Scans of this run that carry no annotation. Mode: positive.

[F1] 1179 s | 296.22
intense [above 30% of base peak]: [150.88 162.92 176.17 190.97 203.05 218.07 219.05 240.11 268.21 278.26 296.05]
moderate [10-30%]: [120.79 182.01 197.10]

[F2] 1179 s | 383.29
intense [above 30% of base peak]: [284.19 310.20 323.12 351.06 365.33 367.94]
moderate [10-30%]: [239.17 251.28 282.17 285.18 291.02 338.61]
faint [below 10%]: [307.07 364.67]

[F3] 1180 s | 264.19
intense [above 30% of base peak]: [191.05 246.17]
moderate [10-30%]: [106.92 108.91 120.96 130.88 135.02 145.05 147.08 163.07 173.11]
faint [below 10%]: [82.93 149.00 232.19]

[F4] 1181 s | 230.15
intense [above 30% of base peak]: [90.93 128.93 130.85 174.05]
moderate [10-30%]: [114.91 115.97 146.07 156.96 212.20]
faint [below 10%]: [102.96 128.04 159.02 167.04 202.18]

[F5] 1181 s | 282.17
intense [above 30% of base peak]: [166.13 210.13 266.16]
moderate [10-30%]: [109.93 133.93 139.96 165.35 169.38 170.03 180.09 211.04 222.00 236.22 264.27]

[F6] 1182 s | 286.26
intense [above 30% of base peak]: [268.26 286.24]
moderate [10-30%]: [185.12 212.18 213.13 214.22 271.03]
faint [below 10%]: [145.10 154.98 183.31 226.02 228.18 230.09 269.70]

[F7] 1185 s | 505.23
intense [above 30% of base peak]: [245.07 263.17 273.09 289.26 291.12 299.20 301.13 317.30 319.15 344.50 345.25 432.32 477.40 487.21]

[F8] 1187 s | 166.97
intense [above 30% of base peak]: [56.92 67.84 151.97]
moderate [10-30%]: [65.81 67.02 99.89 109.96 110.83 124.95 125.82 138.96 149.05]
faint [below 10%]: [121.00 123.99]

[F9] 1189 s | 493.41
intense [above 30% of base peak]: [475.36]
moderate [10-30%]: [273.18 283.07 301.15 329.15 374.37 402.29]
faint [below 10%]: [235.11 257.27 259.20 261.12 346.13 419.33 457.37]

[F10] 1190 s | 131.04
intense [above 30% of base peak]: [90.87 116.04 130.93]
moderate [10-30%]: [102.99 115.06]
faint [below 10%]: [112.88]

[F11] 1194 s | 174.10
intense [above 30% of base peak]: [90.93 128.86 130.98 145.89 147.07 156.99]
moderate [10-30%]: [115.98 131.93 132.93 156.06 173.99]
faint [below 10%]: [117.98 119.00 159.06]

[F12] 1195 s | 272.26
intense [above 30% of base peak]: [171.01 173.06 199.09]
moderate [10-30%]: [128.97 130.98 133.06 153.00 156.98 181.03]
faint [below 10%]: [114.96 127.98 144.89 244.22 254.25]

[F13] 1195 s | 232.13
intense [above 30% of base peak]: [90.83 91.95 116.92 128.88 129.94 130.91 131.85 132.93 158.04 159.03 176.08]
moderate [10-30%]: [92.93 115.94 117.84]

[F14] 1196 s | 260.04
intense [above 30% of base peak]: [90.80 104.88 114.91 117.02 118.95 127.92 131.05 139.96 145.07 147.04 154.03 173.05 242.04]
moderate [10-30%]: [87.98]

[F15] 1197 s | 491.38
intense [above 30% of base peak]: [273.10 291.19 299.18 301.20 303.24 317.20 344.18 345.15 362.25 390.24 400.14 417.47 418.33 473.36]

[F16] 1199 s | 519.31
intense [above 30% of base peak]: [224.96 281.12 372.19 373.15 445.32 446.28 463.44 491.33 500.70 501.49]
moderate [10-30%]: [327.26 355.26 390.38 503.20]

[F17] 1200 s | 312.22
intense [above 30% of base peak]: [111.05 186.00 254.38 266.30 270.97 276.25 293.47 294.29 311.99]
moderate [10-30%]: [177.13 205.09 252.28 256.12 273.05]

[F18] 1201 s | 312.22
intense [above 30% of base peak]: [189.03 199.20 254.27 256.36 294.25]
moderate [10-30%]: [136.22 228.24 246.34 252.21 259.31 266.05 271.12 291.43]
faint [below 10%]: [158.17]

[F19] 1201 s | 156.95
intense [above 30% of base peak]: [126.94 127.86 128.91]
faint [below 10%]: [114.91 144.95 157.02]

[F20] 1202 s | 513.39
intense [above 30% of base peak]: [414.27 440.23 485.41]
moderate [10-30%]: [347.18 384.19 386.19 412.41 413.50 457.36 467.37 469.42 495.38]
faint [below 10%]: [398.31 451.33]

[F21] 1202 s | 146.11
intense [above 30% of base peak]: [117.93 128.97 130.97 145.99]
moderate [10-30%]: [118.99]
faint [below 10%]: [78.80 90.89 93.00 103.67 104.90 116.80 120.00 123.09 127.79]

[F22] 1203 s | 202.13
intense [above 30% of base peak]: [128.93 145.91 202.15]
moderate [10-30%]: [130.85 174.02]
faint [below 10%]: [117.96 118.96 127.90 143.93 145.03 158.25 159.01 160.02 163.23]

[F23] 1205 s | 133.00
intense [above 30% of base peak]: [104.97 132.89]
moderate [10-30%]: [88.87 91.00]
faint [below 10%]: [54.94 91.98 92.79 114.87 115.84 116.97]

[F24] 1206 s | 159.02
intense [above 30% of base peak]: [130.91 159.04]
moderate [10-30%]: [131.97 140.89 143.91]
faint [below 10%]: [90.90 102.80 116.00 116.86 129.01 129.98]

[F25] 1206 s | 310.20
intense [above 30% of base peak]: [189.12 237.15 239.03 252.13 269.18 275.22 282.07 287.00 292.56 310.18]
moderate [10-30%]: [240.59 263.90 291.95 302.73]

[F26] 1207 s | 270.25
intense [above 30% of base peak]: [128.89 142.95 169.05 170.98 179.03 197.03]
moderate [10-30%]: [141.04 155.04 214.06 242.08]
faint [below 10%]: [154.01 155.96 167.17 249.49]

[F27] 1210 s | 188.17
intense [above 30% of base peak]: [131.86]
moderate [10-30%]: [114.91 116.88 145.94 188.02]
faint [below 10%]: [124.94 129.03 130.04 142.87 144.01 144.88 160.13 171.19 173.21]

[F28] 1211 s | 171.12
intense [above 30% of base peak]: [143.04 156.15 171.12]
moderate [10-30%]: [117.20 128.92]
faint [below 10%]: [92.04 114.89 126.87 127.94 141.81 144.13 144.90 151.97 152.82]

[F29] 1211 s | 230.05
intense [above 30% of base peak]: [90.85 128.95 130.94 174.05]
moderate [10-30%]: [115.91 156.94]
faint [below 10%]: [103.00 114.94 127.97 145.98 147.02 156.05 159.05 202.08]

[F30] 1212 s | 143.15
intense [above 30% of base peak]: [127.97 143.00]
moderate [10-30%]: [126.90]
faint [below 10%]: [115.03 128.77]

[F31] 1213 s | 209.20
intense [above 30% of base peak]: [193.08]
moderate [10-30%]: [125.06 134.88 151.09 153.01 209.07]
faint [below 10%]: [106.98 111.01 137.01 148.98 164.98 166.94 180.93 194.07]

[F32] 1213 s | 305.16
intense [above 30% of base peak]: [287.20 305.10]
moderate [10-30%]: [259.24 263.06]
faint [below 10%]: [175.77 227.23 231.25 246.37 247.27 248.97 255.02 264.19 269.22 282.12]

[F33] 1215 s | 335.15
intense [above 30% of base peak]: [277.24 317.13]
moderate [10-30%]: [275.28 276.42 320.21]
faint [below 10%]: [104.95 122.91 205.02 219.08 229.29 289.26 298.28 306.92 335.46]

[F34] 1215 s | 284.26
intense [above 30% of base peak]: [171.15 228.08 256.28 266.14 284.38]
moderate [10-30%]: [134.99 135.97 143.00 196.70 213.69 239.13 248.08 267.05 268.99]

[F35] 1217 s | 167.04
intense [above 30% of base peak]: [56.89 67.82 151.95]
moderate [10-30%]: [65.80 66.91 99.81 109.79 110.94 124.87 125.99]
faint [below 10%]: [70.87 101.89 122.99 139.01]

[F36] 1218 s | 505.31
intense [above 30% of base peak]: [273.20 291.31 299.23 301.20 316.11 317.09 344.36 345.13 362.21 404.44 418.24 432.38 449.25 487.43]

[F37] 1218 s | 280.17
intense [above 30% of base peak]: [90.90 92.82 94.89 96.90 119.01 120.85 122.92 138.93 140.00 146.94 161.07 165.04 262.05 264.93]

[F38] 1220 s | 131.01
intense [above 30% of base peak]: [90.90 116.02 130.98]
moderate [10-30%]: [102.96]
faint [below 10%]: [87.01 112.92 114.90 129.13]

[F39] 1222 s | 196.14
intense [above 30% of base peak]: [96.97]
moderate [10-30%]: [68.94 71.86 73.88 99.80 123.05 139.74 154.09]
faint [below 10%]: [56.83 80.90 94.86 167.94 178.14 196.19]

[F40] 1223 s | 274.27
intense [above 30% of base peak]: [104.89 118.98 131.00 132.88 142.92 158.98 160.88 175.03 185.99 187.04 201.11 204.13 246.22 256.12]

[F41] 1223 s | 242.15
intense [above 30% of base peak]: [127.91 142.87 144.97 171.02 240.20]
moderate [10-30%]: [114.93 116.95 129.00 152.81 156.97 161.01 186.00 214.05]
faint [below 10%]: [131.05]

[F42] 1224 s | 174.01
intense [above 30% of base peak]: [128.93 130.90 131.90 145.96]
moderate [10-30%]: [90.96 132.98 156.02 156.98 174.09]
faint [below 10%]: [104.98 115.99 117.98 146.96 159.10]

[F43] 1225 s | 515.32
intense [above 30% of base peak]: [442.36 471.46 487.41 497.41]
moderate [10-30%]: [349.25 398.35 414.36 459.36]
faint [below 10%]: [305.27 320.16 348.23 360.43 388.21 457.38]

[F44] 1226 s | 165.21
intense [above 30% of base peak]: [70.80 108.86 109.90 121.96 123.00 147.01]
moderate [10-30%]: [93.93 94.81 106.86 118.98 120.94 136.92 150.04 165.06]

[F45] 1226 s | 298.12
intense [above 30% of base peak]: [183.13 280.29 282.04 298.44]
moderate [10-30%]: [137.08 145.17 165.02 169.20 225.12 236.27 239.23 255.07 270.22 283.15]

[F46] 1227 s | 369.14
intense [above 30% of base peak]: [337.19 354.15]
moderate [10-30%]: [229.08 277.01 291.10 305.08 309.19 319.11 339.11 351.20]
faint [below 10%]: [214.98 322.14 323.19 324.35]

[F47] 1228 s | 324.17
intense [above 30% of base peak]: [234.10 264.88 305.44 306.27]
moderate [10-30%]: [181.13 203.15 208.96 249.28 250.71 252.26 264.11 268.10 282.97 324.19]

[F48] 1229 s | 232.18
intense [above 30% of base peak]: [129.88 130.94 131.90 132.99 133.90 159.02 175.04 175.98]
moderate [10-30%]: [128.96 146.12 146.95 147.91 190.11 204.14]

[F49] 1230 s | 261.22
intense [above 30% of base peak]: [261.05]
moderate [10-30%]: [187.44 203.25 206.06 232.93 242.94]
faint [below 10%]: [134.19 194.05 205.17 215.23 216.42 218.06 219.15 239.53]

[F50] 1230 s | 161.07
intense [above 30% of base peak]: [104.96 132.89 142.97]
moderate [10-30%]: [119.01 160.96]
faint [below 10%]: [78.95 90.85 94.98 114.82 116.93 130.97 145.89]

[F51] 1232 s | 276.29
intense [above 30% of base peak]: [145.01 161.00 189.04 234.18 258.16]
moderate [10-30%]: [143.01 147.08 171.07 218.20]
faint [below 10%]: [120.99 132.95 188.03 206.17 248.14]

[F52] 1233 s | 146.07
intense [above 30% of base peak]: [117.91 128.93 131.00 145.85]
moderate [10-30%]: [104.81 119.01]
faint [below 10%]: [78.94 79.95 90.93 102.92 116.95 127.31 127.99 130.30]

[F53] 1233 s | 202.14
intense [above 30% of base peak]: [145.89]
moderate [10-30%]: [128.99 130.96 160.08 202.08]
faint [below 10%]: [90.89 118.00 118.99 132.03 145.12 146.93 158.96 174.13 187.14]

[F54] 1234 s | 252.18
intense [above 30% of base peak]: [189.13 208.13 234.30 252.18]
moderate [10-30%]: [78.81 98.96 151.95 192.06 196.12 206.10 207.06 216.19 223.22 235.15]

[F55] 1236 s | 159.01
intense [above 30% of base peak]: [130.90]
moderate [10-30%]: [140.94 143.94 158.94]
faint [below 10%]: [90.92 116.25 117.06 128.88 130.06 131.85]

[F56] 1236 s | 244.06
intense [above 30% of base peak]: [116.98 142.98 144.93 171.08 188.12]
moderate [10-30%]: [90.89 105.02 115.06 128.01 128.99 129.91 203.05 216.17]
faint [below 10%]: [131.02]

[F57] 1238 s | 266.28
intense [above 30% of base peak]: [108.98 132.96 175.13 189.16 193.03 210.28 248.20 251.06 266.38]
moderate [10-30%]: [137.02 147.10 184.30 236.91 250.40]

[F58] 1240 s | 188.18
intense [above 30% of base peak]: [131.97 146.01 187.99]
moderate [10-30%]: [144.89 159.99 171.05]
faint [below 10%]: [104.97 116.88 117.97 142.95 143.95 161.03 170.00 173.05]

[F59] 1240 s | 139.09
intense [above 30% of base peak]: [82.72 95.93 138.97]
moderate [10-30%]: [83.94 110.01 124.02]
faint [below 10%]: [95.14 97.01 121.05 121.94]

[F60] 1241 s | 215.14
intense [above 30% of base peak]: [158.88]
moderate [10-30%]: [171.98 215.09]
faint [below 10%]: [144.03 157.94 172.97 183.95 185.01 185.97 186.90 197.98 200.04]

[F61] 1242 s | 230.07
intense [above 30% of base peak]: [128.90 130.87 131.94 145.95 174.00 188.13]
moderate [10-30%]: [90.93 132.91 155.99 156.93 173.01 202.12]
faint [below 10%]: [115.95 159.01]

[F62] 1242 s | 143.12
intense [above 30% of base peak]: [127.94 142.90]
moderate [10-30%]: [114.98 127.00]

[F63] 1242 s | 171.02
intense [above 30% of base peak]: [127.98 143.05 171.03]
moderate [10-30%]: [129.02 153.12]
faint [below 10%]: [114.83 129.85 141.03 142.35 152.25 156.01]

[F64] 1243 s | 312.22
intense [above 30% of base peak]: [191.02 206.19 239.09 279.92 284.15 294.22]
moderate [10-30%]: [191.81 198.03 226.19 228.10 253.28 256.21 267.04 268.40]

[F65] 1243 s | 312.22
intense [above 30% of base peak]: [195.34 239.00 256.42 269.62 280.12 284.34 312.28]
moderate [10-30%]: [120.96 181.13 196.76 270.49 276.49 294.12 295.23]

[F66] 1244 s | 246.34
intense [above 30% of base peak]: [116.87 117.92 119.01 144.03 144.99 146.00 147.06 173.02 189.17 189.99]
moderate [10-30%]: [128.96 130.92 171.99 218.11]

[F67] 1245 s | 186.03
intense [above 30% of base peak]: [167.98 169.02 186.03]
moderate [10-30%]: [130.15 143.00 158.12 171.10]
faint [below 10%]: [131.01 140.98 143.97 145.02 157.03 159.07 184.12]

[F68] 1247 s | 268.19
intense [above 30% of base peak]: [250.15]
moderate [10-30%]: [128.89 149.04 150.95 186.38 188.02 190.14 197.23 198.00 206.94 211.26 240.33 251.52 253.02]

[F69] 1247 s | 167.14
intense [above 30% of base peak]: [56.81 67.81 152.01]
moderate [10-30%]: [65.80 66.88 99.87 110.99 124.95]
faint [below 10%]: [70.84 110.03 123.06 123.98 126.01 139.06]

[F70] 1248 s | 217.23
intense [above 30% of base peak]: [159.91 160.99 217.14]
moderate [10-30%]: [133.01 143.94 145.96 174.13 175.06 189.07 201.96]
faint [below 10%]: [117.94 143.17 144.98 173.07]

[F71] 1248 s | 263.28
intense [above 30% of base peak]: [141.48 202.97 207.00 217.00 224.40 226.51 235.18 245.10 248.16 248.97 263.09]
moderate [10-30%]: [189.14 246.26 254.22]

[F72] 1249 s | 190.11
intense [above 30% of base peak]: [133.91]
moderate [10-30%]: [145.09 162.04 190.06]
faint [below 10%]: [117.93 119.10 142.99 144.05 146.09 147.07 148.16 163.07 172.01 173.06]

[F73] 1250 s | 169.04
intense [above 30% of base peak]: [141.04 168.99]
moderate [10-30%]: [151.88 154.05]
faint [below 10%]: [68.89 108.89 127.08 155.12 165.94]

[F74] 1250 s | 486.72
intense [above 30% of base peak]: [384.20 468.31]
moderate [10-30%]: [315.28 356.72 383.16 385.31 431.51 462.76 471.40]
faint [below 10%]: [272.01 327.04 380.22 387.46 477.58]

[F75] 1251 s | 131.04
intense [above 30% of base peak]: [130.88]
moderate [10-30%]: [90.96 115.94]
faint [below 10%]: [102.97 115.13]

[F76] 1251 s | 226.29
intense [above 30% of base peak]: [154.87 170.05 182.98 184.06 226.18]
moderate [10-30%]: [143.01 152.99 167.02 169.13 182.23 194.01 197.12 209.11 211.20]

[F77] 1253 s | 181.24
intense [above 30% of base peak]: [165.95 167.12]
moderate [10-30%]: [113.81 123.36 152.95]
faint [below 10%]: [70.86]

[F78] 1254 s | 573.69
intense [above 30% of base peak]: [328.07 329.16 330.17 541.35 555.37 573.42]
moderate [10-30%]: [236.02 343.92 357.52 435.30 442.35 471.48 472.40 500.23]

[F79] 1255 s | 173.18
intense [above 30% of base peak]: [144.89 157.97 173.01]
moderate [10-30%]: [117.02 129.97 131.00 146.00 154.98 155.89]
faint [below 10%]: [90.99 91.90 127.90 129.06 159.15]

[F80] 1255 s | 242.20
intense [above 30% of base peak]: [186.01]
moderate [10-30%]: [171.03 242.04]
faint [below 10%]: [140.73 143.09 168.03 169.12 214.23]

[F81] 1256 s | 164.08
intense [above 30% of base peak]: [121.94 130.93 148.96]
moderate [10-30%]: [66.84 78.91 106.01 107.97 120.86 134.92 135.99 146.01 164.04]
faint [below 10%]: [119.24 133.81]

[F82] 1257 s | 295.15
intense [above 30% of base peak]: [221.03 239.03]
moderate [10-30%]: [277.08]
faint [below 10%]: [139.06 160.98 175.03 193.06 195.09 203.07 225.03 237.22 249.08 259.09 267.20]

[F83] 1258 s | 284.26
intense [above 30% of base peak]: [128.93 142.92 169.03 170.97 197.07]
moderate [10-30%]: [141.04 153.99 179.15 182.04 213.99 256.25]
faint [below 10%]: [128.06 155.02 284.40]

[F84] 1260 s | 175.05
intense [above 30% of base peak]: [129.97 131.98 132.97 146.93 147.98 158.07 174.91]
moderate [10-30%]: [91.93 118.98 128.90 131.03 156.95 159.94]
faint [below 10%]: [106.01]

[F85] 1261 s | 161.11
intense [above 30% of base peak]: [132.95 142.98]
moderate [10-30%]: [90.88 104.88 116.92 118.91 161.06]
faint [below 10%]: [107.06 128.04 131.02 132.10 144.03 146.06]

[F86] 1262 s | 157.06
intense [above 30% of base peak]: [127.95 128.93]
moderate [10-30%]: [126.86 157.00]

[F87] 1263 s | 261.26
intense [above 30% of base peak]: [261.00]
moderate [10-30%]: [206.17 243.15]
faint [below 10%]: [145.88 179.00 188.00 191.00 201.94 217.16 219.13 233.02 241.26 246.11 247.21]

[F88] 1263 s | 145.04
intense [above 30% of base peak]: [116.84 144.93]
moderate [10-30%]: [104.98 129.86]
faint [below 10%]: [90.86 103.84 127.98 128.89]

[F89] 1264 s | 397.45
intense [above 30% of base peak]: [163.93 177.99 339.17 379.31]
moderate [10-30%]: [169.03]
faint [below 10%]: [251.01 296.04 299.37 310.30 322.86 337.13 339.98 385.00 388.32]

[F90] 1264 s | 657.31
intense [above 30% of base peak]: [532.56 597.61 639.53]
moderate [10-30%]: [598.43 599.06 621.03 657.57]
faint [below 10%]: [493.52 497.37 518.42 583.29 588.08 599.72 613.43]

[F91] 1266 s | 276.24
intense [above 30% of base peak]: [90.86 116.84 119.03 120.95 145.00 154.05 161.04 163.03 189.07 191.88 206.18 208.14 234.17 258.18]

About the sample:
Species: Echinacea purpurea
Mass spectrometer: LTQ XL
Material: root extract
Project: Analysis of botanicals and botanical supplements by LC-MS/MS-based molecular networking: approaches for annotating plant metabolites and authentication
